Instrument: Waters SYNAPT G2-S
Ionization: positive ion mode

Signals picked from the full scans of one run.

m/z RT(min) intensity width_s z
230.244 12.66 2.4e2 16 -
158.090 12.69 5.3e2 43 -
229.139 12.69 4.9e2 40 -
615.472 12.69 4.4e2 14 -
460.206 12.69 4.0e2 15 -
381.184 12.69 3.6e2 48 -
215.886 12.72 5.1e2 44 -
469.338 12.72 4.7e2 31 -
282.277 12.72 3.4e2 25 -
363.254 12.74 4.9e2 23 -
709.585 12.74 4.1e2 17 -
373.189 12.74 3.9e2 20 -
717.535 12.74 3.6e2 18 -
804.639 12.74 3.6e2 10 -
192.142 12.74 2.4e2 17 -
321.242 12.77 4.0e2 13 -
245.225 12.77 3.8e2 29 -
354.289 12.77 3.8e2 46 -
194.113 12.77 3.8e2 18 -
665.035 12.83 5.2e2 22 -
248.860 12.83 5.2e2 22 -
174.144 12.83 2.9e2 33 -
661.524 12.83 2.8e2 22 -
133.079 12.83 2.3e2 9 -
760.608 12.86 5.1e2 20 -
705.547 12.86 3.8e2 21 -
164.112 12.86 3.7e2 21 -
561.247 12.86 3.1e2 17 -
149.088 12.86 2.4e2 16 -
716.575 12.90 5.0e2 17 -
169.102 12.90 3.9e2 13 -
136.068 12.90 3.1e2 18 -
114.083 12.90 2.8e2 17 -
326.217 12.93 5.3e2 71 -
453.216 12.93 3.0e2 19 -
115.972 12.93 2.7e2 25 -
119.054 12.93 2.5e2 18 -
245.877 12.96 5.4e2 78 -
79.989 12.96 4.5e2 25 -
164.087 12.96 4.3e2 20 -
